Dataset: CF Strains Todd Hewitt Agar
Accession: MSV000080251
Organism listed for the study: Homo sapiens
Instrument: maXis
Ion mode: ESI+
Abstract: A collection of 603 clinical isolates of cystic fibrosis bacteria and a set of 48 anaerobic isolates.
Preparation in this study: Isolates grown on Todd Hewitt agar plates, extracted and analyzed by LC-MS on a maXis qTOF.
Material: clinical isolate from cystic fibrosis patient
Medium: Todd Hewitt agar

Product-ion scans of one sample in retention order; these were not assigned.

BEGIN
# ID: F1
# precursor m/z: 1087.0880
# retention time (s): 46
M/Z,int
924.0156,89
923.0122,276
922.0101,1000
167.0910,36
166.0860,116
149.0623,22
END

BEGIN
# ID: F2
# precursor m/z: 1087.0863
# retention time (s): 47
M/Z,int
924.0088,34
923.0125,287
922.0126,1000
823.2329,20
204.0409,21
166.0863,145
120.0812,33
END

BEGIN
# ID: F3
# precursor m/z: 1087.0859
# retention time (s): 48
M/Z,int
924.0041,32
923.0125,276
922.0097,1000
920.9709,21
920.0557,22
913.1205,24
599.2095,27
503.0790,23
188.0685,20
168.0373,26
166.0862,295
149.0652,21
148.0785,22
120.0810,66
END

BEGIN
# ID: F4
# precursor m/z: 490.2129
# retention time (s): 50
M/Z,int
400.2029,64
307.1382,64
288.1174,116
274.1382,79
270.1009,134
266.1184,98
256.1331,91
246.1467,86
244.0943,66
226.0769,66
218.0829,84
217.0827,391
204.1045,136
203.1020,1000
201.1244,63
200.0762,67
190.0906,66
189.0850,334
185.0849,70
181.0978,72
172.0778,74
171.0780,179
157.0944,62
153.9115,64
133.0632,70
129.0638,109
110.0673,66
87.8821,63
END

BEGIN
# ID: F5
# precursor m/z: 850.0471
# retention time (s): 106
M/Z,int
850.0565,150
809.0610,163
809.0034,200
807.9995,1000
726.0740,139
721.2184,119
681.5891,112
681.3036,93
633.3619,132
629.6552,143
624.1752,93
610.5429,104
608.8053,104
589.3532,115
583.1537,110
561.1910,141
561.1462,119
537.4631,95
537.0991,117
492.1796,108
459.1859,115
387.7118,123
378.1271,95
343.9785,132
316.1893,121
203.0483,119
151.0397,104
110.0707,132
END

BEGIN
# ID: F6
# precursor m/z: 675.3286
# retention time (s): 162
M/Z,int
675.3320,1000
673.3922,69
658.3081,100
616.2737,71
547.2824,115
546.2852,81
528.2775,87
511.2677,93
410.6865,76
381.2142,63
341.2147,71
327.1515,67
286.1742,75
283.1319,68
269.1231,73
268.8204,57
245.1304,60
244.1297,79
241.1257,137
230.1138,124
213.1910,61
203.1037,63
199.0710,96
197.1265,80
157.1344,95
156.1144,57
155.0829,57
86.0986,57
END

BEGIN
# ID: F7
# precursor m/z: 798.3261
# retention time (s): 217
M/Z,int
798.3255,1000
751.8269,105
689.2961,105
569.2531,114
552.2675,98
482.2930,107
472.2417,108
460.1805,101
459.1749,151
451.2245,96
427.2610,139
396.1846,98
372.2009,110
360.1509,99
357.1631,161
351.2002,127
322.1696,98
315.0905,105
294.1377,96
266.1087,148
244.1323,191
243.1112,110
230.1558,101
229.1523,335
223.1172,105
212.1037,96
171.1178,114
168.0630,104
END

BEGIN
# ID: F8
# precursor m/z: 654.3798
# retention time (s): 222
M/Z,int
442.2576,207
440.2467,183
437.2008,161
428.2553,569
428.2029,187
427.2540,1000
357.2152,147
343.1945,214
338.1377,165
330.2026,232
328.2168,150
325.1865,222
308.1956,207
268.1962,148
245.1348,178
244.1280,803
233.1293,147
231.0959,150
230.1128,151
229.1539,225
228.1389,229
211.1407,222
197.1282,214
185.1637,154
183.1478,215
169.1330,359
166.0856,168
110.0687,166
END

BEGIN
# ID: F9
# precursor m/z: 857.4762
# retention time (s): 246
M/Z,int
857.4701,229
854.5182,122
659.3386,226
596.3325,120
589.3007,182
588.3033,529
559.3227,112
514.3601,109
510.3689,106
450.2542,110
443.2359,138
428.2124,105
419.2224,112
362.3003,120
345.2256,106
345.1868,124
344.1803,1000
344.1185,101
341.1869,120
326.1729,123
270.1775,115
245.1227,172
244.1244,158
230.1127,141
229.1522,219
217.1291,122
212.1010,109
199.1074,108
END

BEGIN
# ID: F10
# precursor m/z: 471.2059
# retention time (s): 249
M/Z,int
469.2237,251
421.6965,212
421.1456,262
409.6595,196
400.6566,248
391.2070,275
382.1243,220
373.7674,209
337.1913,229
331.1589,196
329.1795,292
323.1481,386
233.0966,253
230.1576,284
229.1540,1000
217.0810,278
212.0997,328
199.0737,264
196.1228,201
189.0846,526
185.1695,212
179.0878,207
171.0745,226
167.0820,535
146.0631,223
145.0953,328
116.0720,325
108.0548,196
END

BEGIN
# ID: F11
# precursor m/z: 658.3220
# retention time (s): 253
M/Z,int
633.3194,223
572.3549,171
537.7843,244
534.3336,173
534.1866,166
487.1989,173
480.2616,267
476.6999,166
441.2398,185
420.7054,153
365.2311,180
361.1966,369
360.1918,549
348.1572,171
341.1778,453
317.1467,317
281.1584,191
245.1137,708
230.1123,171
229.1536,289
227.1034,298
226.1550,223
226.1338,214
217.1315,237
215.1357,153
213.0898,237
211.1501,205
116.0699,1000
END

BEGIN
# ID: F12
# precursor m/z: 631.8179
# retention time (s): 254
M/Z,int
610.3275,153
609.3373,115
589.2711,118
581.3340,122
571.2996,145
453.2423,140
404.1501,114
401.2420,105
366.2214,113
365.2159,143
365.0222,109
360.1864,104
337.2199,179
305.1537,104
296.1900,109
277.1609,113
245.1267,127
232.1189,108
231.1177,365
230.1129,1000
229.1564,202
226.1176,208
214.1314,141
213.1232,500
213.0861,128
197.1257,104
183.1532,128
116.0678,152
END

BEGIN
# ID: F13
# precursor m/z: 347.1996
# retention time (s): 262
M/Z,int
345.1755,313
331.1701,369
313.1602,363
296.1072,318
285.1203,531
280.1800,357
270.0081,335
251.1584,307
246.0213,330
245.1259,425
244.1199,335
243.0588,369
217.1295,486
217.0918,492
204.1204,307
199.1462,475
197.1265,352
193.0450,385
189.0472,307
188.0712,1000
178.1342,318
173.1576,385
171.1498,938
151.1332,352
120.0826,346
110.0770,447
107.0859,413
92.9897,313
END

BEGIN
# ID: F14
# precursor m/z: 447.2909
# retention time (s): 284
M/Z,int
447.2942,1000
445.2692,112
416.1953,144
398.3242,115
393.2344,110
385.0114,115
376.0344,119
355.1203,125
345.2033,108
343.1970,121
317.1122,152
316.1076,115
297.0907,112
266.1736,115
260.8524,125
253.1879,129
230.1196,110
229.1539,133
227.1499,119
205.0215,150
184.0323,154
183.8840,110
173.8198,117
149.0216,108
141.0354,112
133.0654,142
129.1077,127
86.0967,119
END

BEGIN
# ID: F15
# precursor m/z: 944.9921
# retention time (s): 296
M/Z,int
945.0002,1000
943.3450,505
942.0084,514
916.4007,552
855.9945,771
786.0348,524
764.2236,886
728.1585,543
721.8798,438
710.5641,448
705.2485,495
702.3795,571
678.7629,524
675.2250,590
650.9367,438
642.7765,505
572.3498,438
474.2721,486
473.2761,581
443.0656,438
423.2287,495
415.2469,486
374.1672,495
361.1961,438
347.1673,562
346.2420,467
315.1859,428
245.1062,571
END

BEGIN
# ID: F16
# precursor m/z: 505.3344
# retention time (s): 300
M/Z,int
505.3357,1000
503.2750,76
457.2963,99
414.7044,80
409.1769,80
381.0238,89
357.4055,90
349.1914,76
328.1596,75
327.9760,99
322.1697,88
306.0142,75
270.0439,82
266.1664,75
255.9315,103
234.1115,73
229.1527,76
226.1491,86
218.1156,85
217.1332,95
213.1647,86
199.9723,113
184.0567,73
175.0907,110
169.1369,93
151.0641,76
133.0266,89
132.0997,77
END

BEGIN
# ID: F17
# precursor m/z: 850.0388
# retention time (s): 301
M/Z,int
809.0201,188
807.9984,1000
758.9080,191
736.9880,214
702.2585,201
628.8270,184
617.6411,174
581.1484,168
561.5061,234
542.2709,171
517.2675,201
473.2684,224
458.2489,168
407.3051,171
398.8640,184
360.1895,181
315.1648,184
314.2021,174
268.1655,168
251.1487,312
246.1178,174
217.0775,178
203.0764,194
201.0983,211
175.0618,191
144.0830,197
86.0967,191
84.0414,197
END

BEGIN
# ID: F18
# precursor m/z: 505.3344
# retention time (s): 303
M/Z,int
505.3321,1000
440.6587,126
403.7024,115
395.1368,115
389.2474,115
377.9103,122
366.8359,124
362.1148,111
346.9415,115
339.2151,229
337.0365,139
327.2240,128
326.2681,109
319.9684,115
309.2008,126
282.1725,139
271.1622,137
191.0228,124
184.1534,137
156.0001,145
149.0574,132
139.1203,115
136.0703,109
134.0350,147
123.1207,109
116.0692,117
110.0686,124
105.1282,120
END

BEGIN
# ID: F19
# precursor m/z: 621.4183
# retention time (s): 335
M/Z,int
621.4203,1000
531.1538,140
526.5137,143
506.0085,173
495.7139,218
482.7978,134
462.0827,146
455.9922,152
431.9268,179
412.0692,134
360.1920,155
328.1561,158
328.0049,161
319.1725,149
311.1194,146
308.7012,143
272.0993,179
250.0945,212
246.0368,155
220.1402,188
202.0466,212
191.0366,176
182.0771,164
151.0005,215
149.0065,152
140.0081,194
132.9968,140
131.0012,164
END

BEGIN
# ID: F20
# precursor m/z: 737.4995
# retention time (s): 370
M/Z,int
737.5021,1000
700.4739,133
688.4722,129
611.4368,124
607.2021,124
599.3022,133
552.8723,131
522.9664,131
519.9431,174
508.8296,124
466.8724,136
437.1914,419
436.2507,138
429.0849,157
398.2728,141
344.1586,238
317.2115,129
316.1734,133
273.1592,129
273.1040,160
247.0856,169
231.1190,150
216.1238,148
214.0800,171
176.0337,136
175.1276,131
117.0930,164
115.0435,143
END

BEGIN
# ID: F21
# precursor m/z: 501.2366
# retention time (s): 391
M/Z,int
481.1108,89
411.2001,158
410.1859,223
409.1880,499
390.9593,105
385.1987,89
366.0520,95
356.1700,87
353.2155,90
353.1622,476
342.1593,87
339.1507,99
336.1530,212
335.1521,1000
334.1101,87
318.1489,301
317.1454,396
313.0332,99
301.2029,110
289.6918,99
281.0916,95
263.1208,102
261.0804,92
232.1900,100
178.0704,87
173.9876,100
149.0089,92
131.0102,122
END

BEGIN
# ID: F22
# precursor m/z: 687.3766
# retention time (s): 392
M/Z,int
685.4437,32
597.3125,25
596.3907,28
596.3295,41
595.3290,73
476.2138,31
457.1432,25
430.2015,31
413.1853,35
411.1904,43
410.1902,311
410.0580,25
409.1895,1000
409.1166,30
409.0443,28
354.1672,26
353.1608,68
338.1558,33
336.1567,47
335.3978,26
335.2130,26
335.1523,252
323.1590,25
318.2036,36
318.1451,39
317.2079,26
317.1439,81
131.0030,24
END

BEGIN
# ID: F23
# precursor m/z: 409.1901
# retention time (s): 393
M/Z,int
407.1889,106
393.1045,108
369.0935,110
354.1690,117
353.1589,275
337.1476,126
336.1534,203
335.1541,1000
334.8046,115
326.9868,123
326.9113,108
326.1461,119
323.1546,282
318.1363,172
317.1423,579
253.0299,108
235.0492,104
232.9965,126
214.1294,148
209.1409,161
205.9763,145
189.1564,108
151.1496,128
137.0926,117
135.0566,126
132.0997,150
129.0897,141
94.0162,139
END

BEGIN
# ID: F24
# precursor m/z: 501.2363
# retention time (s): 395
M/Z,int
499.2477,140
442.3632,125
433.2003,149
425.6822,128
410.1974,170
409.2615,160
409.1837,462
380.1901,164
353.2275,109
353.1622,551
344.1443,117
337.3083,123
337.1768,128
335.1528,1000
333.9032,109
332.6911,111
320.8652,140
318.1431,164
317.1423,232
316.0266,132
301.1686,106
290.1320,115
289.9391,145
210.9127,106
163.0373,130
149.0090,111
113.9650,109
91.0030,115
END

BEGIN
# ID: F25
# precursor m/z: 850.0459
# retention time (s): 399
M/Z,int
812.2388,107
810.9815,98
810.0703,112
808.9914,190
808.1704,125
808.0024,1000
763.9769,107
748.1257,116
610.3512,120
599.7892,138
505.5571,147
503.0126,103
499.3589,101
484.8420,112
477.9768,96
452.7591,123
431.0804,105
427.9081,94
423.1309,96
409.3902,109
395.2043,162
357.1952,107
316.0514,101
314.1317,101
177.0004,136
135.0035,105
117.0845,98
84.0432,96
END

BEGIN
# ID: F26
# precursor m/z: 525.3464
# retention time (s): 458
M/Z,int
525.3524,1000
488.9389,91
478.3462,106
450.2204,138
449.2343,100
448.2949,112
435.0599,110
427.8505,97
426.1868,121
414.4940,119
371.2889,129
360.3090,106
322.2412,95
273.1694,135
252.1421,100
237.1936,99
237.1140,95
226.9883,97
225.8785,150
215.1575,106
186.9456,123
183.9543,95
175.1381,99
143.1016,131
131.0030,117
119.9345,116
117.0942,102
112.9909,142
END

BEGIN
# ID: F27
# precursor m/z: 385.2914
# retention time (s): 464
M/Z,int
385.2911,1000
382.3326,38
381.1864,39
379.7250,45
360.2901,30
348.2833,34
328.6965,33
328.0912,30
325.3308,80
324.3992,68
324.3250,251
324.2712,45
286.2073,33
274.1790,32
251.7824,53
197.0622,58
195.1553,30
181.0993,45
177.1802,49
175.1460,36
175.0381,57
174.0113,35
173.1627,29
169.9238,57
151.0958,34
145.0535,64
95.0832,50
93.0702,38
END

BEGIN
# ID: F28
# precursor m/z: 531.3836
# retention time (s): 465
M/Z,int
531.3851,1000
529.0484,92
474.2853,88
473.8352,88
465.0916,88
430.1768,114
423.3229,102
418.2136,92
369.8921,112
365.1851,224
345.8834,88
296.1015,118
259.1632,88
254.8197,100
252.9888,110
246.9231,86
234.1480,94
230.1891,92
220.1326,84
204.0692,98
193.1167,96
190.1584,135
189.0498,114
188.1407,94
174.1241,108
161.0937,96
149.0114,92
135.0034,110
END

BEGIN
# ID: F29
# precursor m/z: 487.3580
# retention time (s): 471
M/Z,int
487.3596,1000
484.1026,73
467.0659,80
431.2744,81
398.3761,142
376.2352,66
342.0051,88
308.9109,85
293.1773,73
286.9545,85
283.1184,88
275.2993,111
268.2633,62
268.1396,101
265.0884,90
241.0762,99
210.9705,102
199.1327,92
178.9151,106
177.1274,78
164.9322,111
163.1110,99
163.0805,113
150.1322,66
149.0139,88
127.0762,64
93.0108,73
88.9814,125
END

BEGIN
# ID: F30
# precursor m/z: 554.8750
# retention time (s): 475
M/Z,int
554.8716,1000
552.3145,250
552.2461,214
530.3706,234
515.1178,234
506.3282,214
505.3520,202
499.3498,222
485.2491,214
431.4889,246
408.2365,202
387.2460,214
382.1927,230
377.2499,218
376.2428,226
363.9367,214
353.9040,218
329.2661,242
277.1759,254
272.1518,238
271.1557,202
262.0128,206
216.9311,246
210.0533,246
199.1326,218
161.1139,222
131.0030,230
117.0910,242
END

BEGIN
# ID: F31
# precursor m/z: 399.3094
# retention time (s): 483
M/Z,int
399.3064,1000
397.3688,100
397.2289,209
366.3945,109
361.1968,67
356.2151,91
350.6579,81
317.1548,174
314.2479,100
295.2059,151
285.1120,95
283.2689,130
274.9431,102
245.1302,67
232.0871,79
223.0906,118
212.8920,91
204.9220,100
173.0738,123
169.0180,195
159.1442,141
END

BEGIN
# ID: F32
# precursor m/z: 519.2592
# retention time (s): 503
M/Z,int
519.2602,1000
517.3759,188
516.3598,237
515.3431,161
455.2875,117
430.4612,120
405.2358,128
392.2417,106
381.3303,153
364.1778,123
349.1740,109
308.1111,112
307.1111,158
298.2294,123
284.8837,114
252.9697,144
251.0478,155
249.1082,109
242.1885,123
237.1445,109
233.0723,117
213.0573,106
180.9014,120
177.0897,161
147.1125,147
146.0031,147
130.9984,128
107.0817,134
END

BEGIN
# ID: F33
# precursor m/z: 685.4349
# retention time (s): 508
M/Z,int
685.4315,1000
682.3362,44
680.1934,44
665.9182,40
643.4069,59
609.4183,40
596.4199,47
553.3555,69
552.3302,40
549.4982,43
543.5541,59
487.8581,40
478.8767,41
398.9832,52
365.4362,41
353.2633,129
337.1585,38
329.2445,44
323.2483,41
319.1476,46
316.1891,43
307.1071,41
212.9762,50
200.8644,50
176.0617,53
162.0539,45
120.0804,41
53.9503,60
END

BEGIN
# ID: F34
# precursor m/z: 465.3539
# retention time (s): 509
M/Z,int
465.3554,1000
451.2546,34
413.3820,35
412.3923,31
378.7032,39
369.3587,75
368.3537,279
353.2306,60
351.2242,31
328.3214,40
324.0388,33
311.3475,56
311.2915,68
272.1486,32
267.2664,29
254.1380,30
251.2655,35
205.1641,43
204.0579,32
162.0639,37
159.0967,37
156.9376,34
130.0786,36
127.1479,35
123.1142,31
121.9633,47
102.0902,99
78.0034,48
END

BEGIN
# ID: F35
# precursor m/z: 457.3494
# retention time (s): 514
M/Z,int
457.3510,1000
454.7409,51
435.2011,56
434.1111,49
428.1138,56
415.1420,74
406.2669,76
397.6702,114
363.3796,34
348.2982,91
347.1824,49
333.1010,79
315.0344,43
295.2236,74
283.2556,74
268.2991,94
263.9698,34
241.1750,97
233.2303,76
192.0629,58
186.9185,65
184.8884,61
168.0375,64
151.0324,55
118.0717,77
109.1051,70
END

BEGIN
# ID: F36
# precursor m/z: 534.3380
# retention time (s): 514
M/Z,int
534.3403,1000
532.4009,96
519.2817,89
478.2724,77
477.3121,81
466.2887,94
465.3619,79
431.2331,75
428.2701,104
422.2166,386
420.4241,100
396.7589,85
366.1482,112
363.1712,108
353.1678,79
343.0353,83
303.9383,102
299.1126,79
293.2216,98
279.1653,81
277.1859,96
277.1628,128
260.1948,81
222.1060,120
161.0963,152
98.9343,100
87.0456,104
55.0112,106
END

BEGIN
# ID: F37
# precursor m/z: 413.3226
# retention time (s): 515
M/Z,int
413.3231,1000
411.3433,44
411.2627,71
407.1729,48
373.2182,77
371.1588,41
363.4099,42
357.4319,62
357.2666,57
345.2368,54
343.2230,48
337.1988,70
324.3787,44
302.1353,49
299.2776,49
299.2123,44
264.7034,39
244.8845,68
235.1285,67
191.8949,76
173.0660,66
164.9313,59
161.0736,46
153.0742,98
153.0560,57
125.0607,48
102.0590,49
END

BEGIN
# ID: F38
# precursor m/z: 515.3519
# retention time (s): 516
M/Z,int
515.3541,1000
513.3959,117
438.8123,101
420.2162,104
411.2868,95
396.2720,110
387.2500,117
364.2023,145
309.2045,97
303.2040,119
300.2137,110
295.1924,104
266.1295,150
252.0443,97
238.1437,189
237.0865,141
219.1739,104
207.0962,141
200.1414,150
193.0449,145
177.0934,163
176.0654,110
174.0900,156
172.0762,130
164.0822,119
146.0536,110
145.1014,117
99.0470,112
END

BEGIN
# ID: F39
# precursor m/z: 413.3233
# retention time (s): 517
M/Z,int
413.3221,1000
411.1457,47
392.4190,67
391.3644,49
354.2519,44
345.1702,51
327.0667,53
313.2655,44
284.1897,54
283.2689,58
272.7030,72
271.9714,38
266.0764,39
258.7186,41
244.8689,55
241.1811,56
228.9813,53
219.0443,50
214.1731,62
211.1148,69
187.1414,69
185.1263,67
172.0618,126
160.0810,44
154.0621,47
138.9844,69
105.0668,48
55.9648,87
END

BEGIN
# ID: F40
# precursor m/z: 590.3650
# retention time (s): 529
M/Z,int
590.3665,1000
588.4039,241
587.4141,169
532.3474,124
531.3616,118
530.3472,478
436.8531,130
418.2519,151
362.1603,111
357.1951,113
355.2142,130
354.2257,165
332.2670,120
302.1388,124
281.1574,173
280.1591,181
262.1382,157
244.1509,177
244.1292,258
216.1392,117
207.1363,146
190.1584,120
190.1255,128
188.1462,130
175.0750,171
137.1391,111
129.0603,134
107.0488,120
END

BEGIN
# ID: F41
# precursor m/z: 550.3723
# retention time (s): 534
M/Z,int
550.3740,1000
547.6501,128
493.3095,135
434.2828,380
418.2872,126
392.2448,180
380.1710,119
378.2263,479
355.0709,180
339.6968,137
336.1763,231
332.2165,126
326.9619,137
322.1635,256
299.0565,218
285.0011,137
281.1552,148
277.1702,166
276.1562,279
270.1781,124
258.1497,139
235.1287,135
218.1540,119
206.8933,153
172.1103,126
166.0899,139
146.1306,130
107.9703,164
END

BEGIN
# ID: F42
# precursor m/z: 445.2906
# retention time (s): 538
M/Z,int
445.2905,1000
443.2709,64
441.4647,64
405.2018,67
399.2296,77
390.2459,98
389.2771,91
389.2292,337
388.2155,92
373.1990,64
360.2373,65
353.6685,79
335.1795,71
334.1675,64
333.1680,295
332.2924,85
313.2093,64
277.1184,91
235.1712,62
225.0189,70
193.0146,86
175.0758,92
173.8829,91
170.9958,76
157.0746,85
115.0392,77
104.0062,80
95.0832,67
END

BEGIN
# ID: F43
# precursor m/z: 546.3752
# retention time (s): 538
M/Z,int
546.3781,1000
544.3702,128
543.2669,121
502.3797,137
500.1099,121
488.2886,128
467.2421,142
453.2922,132
437.2188,142
435.2674,126
434.2511,406
407.4137,130
407.3053,128
393.1992,130
378.2231,132
377.8838,126
322.1273,155
315.2285,126
304.1485,144
283.1251,144
276.1603,450
268.2372,132
236.1661,130
227.1021,144
207.0619,126
190.1283,151
165.1586,121
148.1149,142
END

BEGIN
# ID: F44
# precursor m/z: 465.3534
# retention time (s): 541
M/Z,int
465.3516,1000
463.3556,111
463.3099,103
354.2290,96
352.2007,131
333.7869,101
333.1916,92
296.0194,113
287.2003,101
269.1854,125
265.1984,97
260.1210,94
250.1426,172
242.2783,103
237.1140,103
235.0675,146
196.1618,117
173.1025,109
173.0555,111
169.0051,115
163.1134,92
150.0908,105
149.1206,103
149.0939,111
148.1151,107
120.0869,97
102.0951,135
98.8769,99
END

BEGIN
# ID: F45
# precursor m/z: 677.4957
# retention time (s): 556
M/Z,int
665.4672,85
664.4543,207
664.1191,130
663.8784,86
663.4500,1000
607.3952,404
605.4109,86
577.5411,88
551.3320,184
551.2657,99
511.3531,111
495.2495,93
455.8905,103
343.1310,109
312.8963,107
291.2099,107
284.8068,91
266.7417,101
233.1787,98
224.1609,134
181.1369,117
176.1288,85
159.1393,121
150.1103,107
115.0840,125
101.0933,86
99.0886,86
97.0648,88
END

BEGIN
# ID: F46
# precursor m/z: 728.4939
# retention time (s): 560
M/Z,int
728.5008,68
726.7913,36
726.5055,72
724.4162,39
688.4211,42
687.4381,120
686.4383,531
685.6031,85
685.4349,1000
672.0159,37
591.5311,80
589.5125,75
540.8414,36
489.8622,34
456.3105,37
411.1737,32
402.1342,35
273.1857,39
233.1763,34
223.0342,32
195.0053,43
186.1256,35
175.1282,36
164.0115,44
143.0826,33
120.9642,34
117.0905,36
115.0775,35
END

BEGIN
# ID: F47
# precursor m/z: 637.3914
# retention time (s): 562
M/Z,int
637.3881,645
635.3685,724
633.4315,145
523.2420,147
514.3735,178
503.2888,138
487.2961,166
463.2328,126
377.1840,124
356.1738,129
334.2665,140
334.0194,159
322.9659,129
277.0998,124
272.1198,122
270.1059,135
244.8408,124
229.1046,133
227.0930,140
214.0741,143
213.0982,140
211.0957,1000
178.9017,140
175.0302,173
165.0870,143
149.0939,206
117.0586,150
82.0721,126
END

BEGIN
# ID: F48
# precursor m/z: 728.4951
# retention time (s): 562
M/Z,int
728.4951,57
726.4979,35
692.9325,24
690.1370,29
690.0776,24
687.4406,135
686.4368,583
686.2831,28
686.2206,30
685.5222,48
685.4341,1000
591.5381,36
589.5191,66
503.2977,27
497.4237,26
449.2971,27
362.1981,24
302.2181,24
293.7050,28
291.2194,24
288.1207,43
244.1570,29
193.1968,26
188.0998,29
186.1266,51
175.1300,24
164.0076,42
117.0952,54
END

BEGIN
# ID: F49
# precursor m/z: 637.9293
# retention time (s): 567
M/Z,int
636.4090,447
635.3770,1000
634.4102,442
634.3322,241
576.4088,237
576.3706,254
494.3690,241
396.2717,286
353.2982,237
353.2086,237
352.1670,250
337.1875,268
326.1639,241
301.0200,308
297.1387,237
272.1647,277
267.0792,245
259.0959,286
251.0872,237
233.2240,245
233.1741,286
229.1395,263
200.1247,330
175.1327,263
171.0996,322
159.0815,250
140.0715,241
117.0951,245
END

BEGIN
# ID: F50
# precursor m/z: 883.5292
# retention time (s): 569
M/Z,int
883.5321,1000
879.3696,50
869.5466,46
694.3365,52
686.4454,49
681.5415,52
638.3036,118
608.3828,46
599.4868,48
588.2382,46
585.4451,48
583.2347,45
582.2336,49
577.3541,55
569.3147,51
546.7982,49
527.2971,73
513.0126,50
504.0113,54
472.2335,52
471.2484,76
391.0024,45
365.1966,56
336.7207,61
293.2178,48
235.1740,51
195.1440,48
184.0697,100
END

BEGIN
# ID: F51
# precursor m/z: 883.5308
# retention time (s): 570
M/Z,int
883.5287,1000
821.5236,107
763.5201,120
718.4615,107
688.3987,120
639.3135,116
637.4752,149
630.3979,127
619.2820,116
582.2294,216
579.5821,134
562.3776,125
538.6982,134
527.2891,131
505.6505,122
505.3555,122
503.3153,145
417.1975,109
415.1648,125
364.7902,109
341.7033,129
298.1126,129
226.9491,163
220.1784,118
217.1052,212
215.1195,114
184.0741,111
161.1138,120
END
